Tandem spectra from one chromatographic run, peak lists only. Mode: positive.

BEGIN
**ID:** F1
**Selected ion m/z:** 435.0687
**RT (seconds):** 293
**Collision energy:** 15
Peak m/z;rel. int.
435.065;0.30
433.272;0.07
409.324;0.07
398.675;0.08
367.014;0.07
357.003;0.13
355.111;0.12
354.099;0.25
353.859;0.07
353.095;1.00
346.333;0.07
340.088;0.06
339.083;0.17
333.231;0.12
332.119;0.07
325.099;0.09
324.060;0.19
323.086;0.28
317.096;0.10
309.072;0.09
307.054;0.11
286.204;0.08
286.056;0.10
273.936;0.07
261.187;0.06
247.100;0.07
232.092;0.07
229.040;0.09
210.998;0.08
205.078;0.10
202.826;0.09
199.254;0.11
199.026;0.08
184.072;0.07
137.060;0.06
121.099;0.08
END

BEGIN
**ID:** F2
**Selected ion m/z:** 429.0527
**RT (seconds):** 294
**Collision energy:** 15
Peak m/z;rel. int.
394.180;0.09
387.163;0.10
373.988;0.10
345.821;0.09
341.036;0.10
341.028;0.13
331.093;0.12
328.833;0.12
323.812;0.12
309.043;0.10
307.068;0.09
303.120;0.09
301.841;0.09
280.006;0.10
271.845;0.10
257.966;0.08
257.108;0.11
255.157;1.00
255.150;0.27
250.146;0.09
246.153;0.14
233.938;0.24
223.071;0.08
211.103;0.08
207.126;0.10
198.981;0.21
198.914;0.12
196.920;0.09
180.981;0.09
179.072;0.16
179.036;0.08
173.075;0.12
153.021;0.11
147.010;0.08
139.977;0.08
109.033;0.08
END

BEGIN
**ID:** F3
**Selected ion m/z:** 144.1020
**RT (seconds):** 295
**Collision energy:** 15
Peak m/z;rel. int.
144.099;0.69
129.065;0.72
118.064;1.00
117.071;0.99
115.055;0.88
103.055;0.47
102.011;0.97
100.075;0.44
END

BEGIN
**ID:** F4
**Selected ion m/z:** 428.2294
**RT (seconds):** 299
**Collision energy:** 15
Peak m/z;rel. int.
428.233;1.00
397.721;0.15
396.153;0.11
389.017;0.12
385.121;0.17
366.152;0.19
361.133;0.11
342.673;0.11
332.803;0.13
330.012;0.34
329.781;0.13
325.872;0.14
325.149;0.27
313.996;0.13
311.812;0.13
310.944;0.21
276.841;0.20
275.316;0.28
253.197;0.12
253.144;0.65
253.135;0.69
252.134;0.11
251.119;0.10
234.890;0.12
217.983;0.12
215.093;0.11
211.027;0.14
193.055;0.11
188.028;0.19
187.148;0.13
179.012;0.17
171.033;0.10
163.057;0.14
159.117;0.10
143.017;0.10
126.971;0.13
END

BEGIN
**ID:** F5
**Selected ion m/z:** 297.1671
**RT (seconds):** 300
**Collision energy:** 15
Peak m/z;rel. int.
272.188;0.57
266.942;0.35
258.971;0.47
240.955;0.33
221.049;0.45
217.104;0.51
215.080;0.57
207.065;0.69
198.014;0.51
197.866;0.43
195.068;0.37
189.928;0.92
179.984;0.69
176.047;0.43
175.975;0.86
174.922;0.55
172.869;0.33
172.859;1.00
171.025;0.37
170.993;0.55
166.932;0.65
166.006;0.45
160.995;0.35
160.990;0.34
157.068;0.45
151.005;0.37
149.904;0.55
147.015;0.45
142.072;0.57
142.054;0.51
140.918;0.35
136.964;0.51
126.982;0.37
114.065;0.35
112.989;0.43
109.103;0.41
END

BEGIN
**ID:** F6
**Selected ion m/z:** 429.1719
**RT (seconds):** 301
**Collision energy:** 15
Peak m/z;rel. int.
410.984;0.04
371.154;0.09
363.850;0.04
361.440;0.06
326.269;0.05
311.088;0.06
309.086;0.06
297.967;0.08
294.105;0.04
293.717;0.05
286.787;0.04
267.073;0.05
259.945;0.06
259.923;0.04
257.153;0.21
256.045;0.12
255.153;0.06
255.096;0.04
254.145;0.30
253.142;1.00
253.108;0.04
243.107;0.10
242.819;0.06
237.051;0.05
235.064;0.06
230.929;0.04
230.758;0.05
220.098;0.08
205.865;0.04
184.125;0.04
157.101;0.04
151.078;0.05
147.120;0.07
135.080;0.04
107.087;0.07
102.914;0.05
END

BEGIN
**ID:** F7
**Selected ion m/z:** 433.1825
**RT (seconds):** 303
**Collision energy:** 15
Peak m/z;rel. int.
383.078;0.53
375.044;0.46
364.313;0.67
357.161;0.39
350.928;0.57
341.812;0.38
340.084;0.93
339.832;0.60
331.781;0.39
326.924;0.36
313.129;0.40
312.793;0.40
308.098;0.60
299.745;0.58
299.132;0.60
294.074;0.40
291.044;0.75
278.024;0.64
267.126;0.79
262.010;0.50
258.156;0.44
257.114;0.75
256.103;0.44
245.107;0.58
245.091;0.57
243.112;0.36
239.136;0.39
221.100;0.40
200.024;0.39
155.982;0.46
153.991;0.57
139.953;0.38
131.085;0.36
129.071;1.00
124.015;0.42
123.083;0.40
END

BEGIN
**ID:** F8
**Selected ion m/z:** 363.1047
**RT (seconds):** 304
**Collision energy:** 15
Peak m/z;rel. int.
358.223;0.44
354.313;0.47
354.275;0.58
343.324;0.42
334.054;0.45
330.801;0.55
316.873;0.60
309.287;0.69
300.895;0.55
280.847;0.51
264.320;0.51
253.987;0.42
250.901;0.49
224.760;0.60
223.061;0.40
220.935;0.53
211.160;0.42
209.876;0.40
208.890;0.51
202.106;0.49
201.058;0.45
200.963;1.00
192.043;0.84
189.042;0.38
189.023;0.41
185.006;0.67
182.888;0.58
182.197;0.55
180.926;0.44
169.078;0.86
168.925;0.58
157.034;0.51
153.953;0.44
147.981;0.44
121.905;0.44
118.938;0.59
END

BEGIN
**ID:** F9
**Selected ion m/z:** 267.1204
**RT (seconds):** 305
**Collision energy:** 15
Peak m/z;rel. int.
254.188;0.44
235.034;0.22
234.950;0.24
233.109;0.22
232.012;0.41
229.108;0.28
214.015;0.39
203.079;0.34
200.027;0.51
199.808;0.23
195.898;0.24
194.100;0.28
193.045;0.21
187.007;0.32
186.000;0.41
185.930;0.30
185.058;0.22
184.991;0.30
180.919;0.32
175.076;0.29
171.116;0.24
171.002;0.28
170.925;0.36
167.072;0.48
166.934;0.45
165.071;0.29
154.920;0.30
149.946;0.44
149.906;0.47
148.921;0.37
142.009;0.23
136.958;0.24
132.990;0.41
132.905;1.00
130.062;0.29
115.053;0.24
END

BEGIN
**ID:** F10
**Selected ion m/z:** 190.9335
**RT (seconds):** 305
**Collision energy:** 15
Peak m/z;rel. int.
165.069;1.00
163.076;0.59
138.065;0.27
137.061;0.36
135.045;0.32
132.907;0.54
132.056;0.20
129.072;0.38
119.085;0.28
113.951;0.27
107.930;0.21
107.048;0.97
102.033;0.35
END

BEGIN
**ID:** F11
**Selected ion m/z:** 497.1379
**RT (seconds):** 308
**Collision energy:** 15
Peak m/z;rel. int.
323.116;0.02
322.112;0.30
321.110;1.00
151.076;0.05
END

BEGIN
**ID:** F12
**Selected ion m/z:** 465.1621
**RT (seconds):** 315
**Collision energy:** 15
Peak m/z;rel. int.
465.162;1.00
445.780;0.16
428.675;0.10
415.426;0.12
400.988;0.10
393.160;0.10
385.064;0.11
349.139;0.15
339.375;0.10
338.824;0.13
336.419;0.15
331.964;0.10
311.083;0.10
303.088;0.12
291.152;0.11
289.134;0.15
289.128;0.15
288.128;0.96
288.118;0.13
287.128;0.19
287.120;0.39
256.101;0.12
255.131;0.10
248.919;0.13
235.997;0.10
231.752;0.11
218.108;0.14
203.068;0.11
199.111;0.30
195.069;0.12
178.886;0.09
161.134;0.10
151.076;0.15
142.069;0.09
132.006;0.11
123.083;0.13
END

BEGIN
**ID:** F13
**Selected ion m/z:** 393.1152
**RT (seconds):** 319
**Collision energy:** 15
Peak m/z;rel. int.
393.116;0.13
356.055;0.16
355.053;0.14
355.046;0.13
337.080;0.25
336.245;0.21
299.320;0.20
293.982;0.23
292.985;0.19
280.047;0.20
265.085;0.14
252.138;0.17
248.002;0.33
238.097;0.13
225.107;0.14
218.030;0.19
217.084;1.00
200.999;0.14
199.954;0.24
196.993;0.87
194.996;0.14
192.868;0.14
174.057;0.16
171.063;0.14
170.062;0.76
169.077;0.14
167.016;0.29
160.051;0.16
159.080;0.17
155.051;0.16
141.058;0.16
115.056;0.21
115.052;0.20
104.994;0.15
104.023;0.15
103.054;0.21
END

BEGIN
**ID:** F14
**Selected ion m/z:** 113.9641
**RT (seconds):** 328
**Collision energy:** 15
Peak m/z;rel. int.
114.065;1.00
END

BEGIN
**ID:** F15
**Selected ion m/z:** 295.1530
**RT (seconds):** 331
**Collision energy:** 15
Peak m/z;rel. int.
284.132;0.66
283.836;0.32
280.896;0.38
277.150;0.42
244.955;0.38
235.061;0.37
232.058;0.44
217.861;0.35
217.109;0.38
208.881;0.39
195.069;0.39
193.029;0.44
191.089;0.45
189.125;0.67
189.121;0.33
174.862;0.34
173.973;0.41
173.908;0.48
173.060;0.52
168.048;0.61
161.943;0.35
159.087;0.35
158.929;0.48
156.980;0.38
148.120;0.86
147.996;0.79
147.118;0.49
146.071;0.38
145.099;0.46
143.086;1.00
141.877;0.41
120.080;0.45
109.101;0.38
107.085;0.62
106.073;0.32
105.070;0.61
END

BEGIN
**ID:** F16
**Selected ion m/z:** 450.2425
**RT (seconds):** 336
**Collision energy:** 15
Peak m/z;rel. int.
437.111;0.06
389.075;0.03
360.660;0.04
350.149;0.04
349.065;0.02
348.160;0.03
336.838;0.02
329.185;0.03
307.903;0.02
304.095;0.02
296.114;0.02
296.063;0.03
278.173;0.03
278.165;0.03
277.176;0.13
277.160;0.07
277.140;0.03
276.271;0.03
276.159;1.00
275.167;0.03
275.160;0.07
275.125;0.04
270.079;0.02
245.075;0.03
239.204;0.02
235.824;0.03
224.158;0.03
221.051;0.03
183.025;0.03
162.923;0.05
154.123;0.03
149.062;0.02
138.093;0.06
138.090;0.02
124.047;0.04
123.043;0.11
END

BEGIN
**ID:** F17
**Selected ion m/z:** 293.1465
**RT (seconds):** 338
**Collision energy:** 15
Peak m/z;rel. int.
293.143;0.79
273.831;0.46
253.074;0.50
251.093;0.43
240.926;0.36
240.907;0.38
237.078;0.40
234.144;0.33
224.098;0.46
197.077;0.33
191.064;0.57
189.056;0.53
184.943;0.40
183.945;0.42
177.867;0.64
171.119;0.88
168.055;0.60
163.996;0.33
162.865;0.71
160.944;0.39
153.101;0.86
149.093;0.58
142.907;0.40
141.995;0.35
138.987;0.38
137.986;0.36
137.976;0.38
136.990;0.43
133.000;0.69
130.080;0.50
127.980;0.33
127.005;0.38
119.071;0.60
117.072;0.47
116.065;0.35
105.068;1.00
END

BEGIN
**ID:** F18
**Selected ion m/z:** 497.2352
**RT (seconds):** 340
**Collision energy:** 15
Peak m/z;rel. int.
463.172;0.38
448.248;0.27
441.393;0.27
441.224;0.48
409.995;0.28
405.196;0.36
388.069;0.41
328.085;0.24
327.857;0.36
325.221;0.26
324.189;0.25
323.183;0.99
323.165;0.22
323.058;0.29
322.136;1.00
321.202;0.61
321.169;0.39
321.145;0.23
303.154;0.78
291.126;0.48
288.065;0.39
285.128;0.24
279.191;0.35
279.019;0.22
277.157;0.21
276.106;0.23
273.112;0.32
250.098;0.26
237.022;0.23
226.085;0.24
190.878;0.44
181.017;0.25
180.105;0.32
153.051;0.42
131.051;0.26
107.084;0.26
END

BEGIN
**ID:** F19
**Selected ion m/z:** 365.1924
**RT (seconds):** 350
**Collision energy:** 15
Peak m/z;rel. int.
365.192;0.71
337.361;0.23
328.833;0.29
325.125;0.28
322.167;0.27
321.805;0.30
317.187;0.39
287.130;0.21
283.182;0.25
283.039;0.37
277.068;0.23
250.112;0.25
247.107;0.24
237.153;0.29
233.993;0.22
228.028;0.27
219.087;0.34
208.994;0.31
199.112;0.26
198.093;0.22
193.049;0.27
185.134;0.37
181.105;0.40
175.041;0.40
172.087;0.23
171.082;0.27
164.029;0.52
160.087;0.28
154.030;0.35
144.086;0.27
135.079;0.21
130.089;0.30
130.064;0.26
123.081;1.00
122.106;0.31
107.986;0.27
END

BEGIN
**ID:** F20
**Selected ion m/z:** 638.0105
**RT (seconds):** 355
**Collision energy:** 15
Peak m/z;rel. int.
632.298;0.75
631.136;0.93
597.441;0.87
586.721;0.51
554.244;0.49
518.306;0.46
516.217;0.52
500.292;0.65
500.185;0.46
464.727;0.75
463.197;0.52
458.312;0.52
452.138;0.62
424.064;0.48
423.371;0.71
384.054;0.59
372.021;0.49
362.070;0.75
352.063;0.57
337.109;0.46
320.090;0.67
317.137;0.44
303.094;1.00
299.142;0.77
276.126;0.79
274.146;0.89
273.298;0.54
273.061;0.49
266.068;0.85
239.069;0.46
235.111;0.67
232.156;0.52
223.046;0.57
223.029;0.48
155.045;0.56
103.015;0.69
END

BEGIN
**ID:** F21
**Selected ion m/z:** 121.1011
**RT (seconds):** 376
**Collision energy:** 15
Peak m/z;rel. int.
105.812;1.00
END

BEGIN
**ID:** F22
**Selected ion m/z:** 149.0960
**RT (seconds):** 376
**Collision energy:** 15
Peak m/z;rel. int.
149.100;0.69
134.075;1.00
121.029;0.33
116.056;0.71
115.052;0.29
110.073;0.42
107.048;0.29
106.064;0.27
105.070;0.27
105.035;0.42
102.040;0.40
END

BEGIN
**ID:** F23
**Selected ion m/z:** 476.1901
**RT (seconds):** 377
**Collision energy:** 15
Peak m/z;rel. int.
465.768;0.04
323.234;0.02
309.160;0.04
305.141;0.03
303.170;0.03
303.156;0.08
302.147;0.20
302.118;0.05
301.760;0.03
301.270;0.03
301.218;0.03
301.141;1.00
301.135;0.34
301.111;0.03
300.127;0.03
285.130;0.03
275.136;0.02
257.125;0.05
251.075;0.02
245.128;0.02
217.085;0.03
212.155;0.03
210.012;0.03
209.081;0.03
197.061;0.02
193.088;0.03
187.073;0.02
187.041;0.02
187.003;0.03
169.969;0.03
164.108;0.02
159.010;0.02
157.100;0.04
141.073;0.05
141.070;0.16
107.086;0.02
END

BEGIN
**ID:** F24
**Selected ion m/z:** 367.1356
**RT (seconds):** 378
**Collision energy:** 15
Peak m/z;rel. int.
367.138;0.22
344.044;0.23
307.284;0.25
298.842;0.30
258.756;0.32
257.199;0.27
257.086;0.38
256.941;0.24
254.979;0.24
254.197;0.39
249.065;0.43
229.278;0.23
228.101;0.22
226.996;0.26
222.103;0.33
216.972;0.32
216.211;0.74
209.085;0.44
203.074;0.28
199.020;1.00
194.109;0.41
188.048;0.29
171.031;0.24
169.103;0.22
158.091;0.27
154.030;0.35
150.140;0.33
143.085;0.26
136.064;0.25
131.069;0.23
129.072;0.24
122.039;0.28
121.089;0.37
120.028;0.26
117.991;0.36
105.069;0.26
END

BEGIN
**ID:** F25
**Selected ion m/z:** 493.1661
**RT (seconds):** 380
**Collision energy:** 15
Peak m/z;rel. int.
493.168;1.00
451.009;0.23
450.230;0.21
396.328;0.13
383.150;0.18
377.191;0.14
329.175;0.20
320.285;0.18
319.770;0.14
319.228;0.40
319.188;0.82
319.151;0.14
319.135;0.17
318.141;0.25
318.134;0.16
317.135;0.87
317.126;0.48
316.125;0.67
315.124;0.27
315.117;0.29
303.158;0.27
279.714;0.14
277.106;0.17
209.050;0.14
199.149;0.16
193.036;0.16
191.069;0.18
189.017;0.61
175.046;0.28
169.119;0.58
168.105;0.13
167.103;0.15
145.100;0.13
133.101;0.20
128.986;0.14
128.113;0.14
END

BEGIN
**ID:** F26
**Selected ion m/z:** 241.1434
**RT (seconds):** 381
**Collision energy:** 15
Peak m/z;rel. int.
235.138;0.41
225.161;0.36
212.096;0.34
201.127;0.64
201.061;0.49
200.043;0.85
199.036;0.41
198.079;0.46
197.995;0.34
194.155;0.63
173.009;0.71
172.115;0.58
171.082;0.41
169.066;0.86
166.125;0.64
165.071;0.37
160.072;0.64
156.092;0.54
155.083;0.41
155.070;0.69
147.118;0.44
147.081;0.39
145.101;0.54
143.086;0.39
142.077;0.97
141.071;0.61
138.068;0.44
135.117;0.39
131.050;0.41
130.067;0.37
130.063;0.38
128.988;0.51
115.054;0.47
114.128;1.00
106.075;0.59
106.066;0.83
END

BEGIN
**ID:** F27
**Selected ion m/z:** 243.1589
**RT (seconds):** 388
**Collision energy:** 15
Peak m/z;rel. int.
239.133;0.25
228.126;0.30
217.077;0.24
215.087;0.29
199.152;0.24
186.100;0.26
185.131;0.37
185.048;0.27
183.115;0.29
173.993;0.39
172.124;0.25
170.112;0.55
169.095;0.36
161.095;0.25
160.080;0.24
159.115;0.27
158.991;0.51
158.113;0.37
158.030;0.37
156.091;0.24
155.083;0.27
153.070;0.24
152.061;0.29
145.100;0.68
145.067;0.31
136.984;0.31
131.087;1.00
130.158;0.24
129.067;0.33
128.061;0.75
128.000;0.34
124.993;0.27
117.071;0.67
115.054;0.64
113.026;0.28
106.957;0.47
END

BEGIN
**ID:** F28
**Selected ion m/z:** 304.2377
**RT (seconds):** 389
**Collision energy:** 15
Peak m/z;rel. int.
304.240;0.43
275.137;0.46
263.096;0.90
259.103;0.54
220.101;0.33
218.192;0.79
215.059;0.39
202.098;0.41
202.091;0.29
202.075;0.33
201.089;0.47
199.086;0.60
189.093;0.32
188.070;0.59
181.099;0.64
180.103;0.33
178.115;0.47
177.091;0.58
174.010;0.31
173.098;0.56
151.075;1.00
149.030;0.33
147.044;0.38
145.100;0.41
144.099;0.45
142.082;0.30
138.969;0.32
128.061;0.34
126.970;0.34
126.093;0.48
123.083;0.51
123.043;0.45
119.047;0.39
111.013;0.29
110.977;0.60
105.071;0.96
END

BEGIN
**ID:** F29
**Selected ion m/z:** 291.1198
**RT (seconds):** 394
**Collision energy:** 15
Peak m/z;rel. int.
275.196;0.46
256.211;0.61
254.204;0.64
244.140;0.92
235.094;0.49
234.941;1.00
222.107;0.46
210.102;0.48
209.069;0.85
206.109;0.51
206.086;0.56
199.112;0.85
193.053;0.71
181.036;0.82
179.039;0.48
177.059;0.51
172.976;0.95
163.099;0.52
163.072;0.72
161.132;0.75
161.062;0.46
157.098;0.48
154.075;0.54
147.028;0.54
144.020;0.49
136.155;0.62
132.997;0.52
131.084;0.98
128.049;0.56
127.057;0.48
121.064;0.46
115.055;0.61
110.070;0.49
105.071;0.82
105.002;0.92
104.059;0.98
END

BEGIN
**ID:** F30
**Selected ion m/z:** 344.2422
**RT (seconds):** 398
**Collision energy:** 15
Peak m/z;rel. int.
344.243;1.00
310.190;0.13
303.126;0.15
301.187;0.15
301.027;0.13
280.177;0.25
263.133;0.18
259.140;0.16
255.113;0.16
251.864;0.13
246.127;0.12
239.079;0.25
232.136;0.23
229.135;0.12
217.881;0.16
213.163;0.14
201.163;0.14
198.015;0.31
195.069;0.16
189.021;0.13
184.993;0.15
182.076;0.15
179.038;0.12
169.103;0.25
167.007;0.20
162.025;0.16
147.080;0.23
146.060;0.32
145.102;0.13
137.130;0.13
134.071;0.19
126.969;0.17
120.078;0.15
116.011;0.13
115.055;0.14
112.989;0.16
END

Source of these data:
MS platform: Waters SYNAPT G2-S
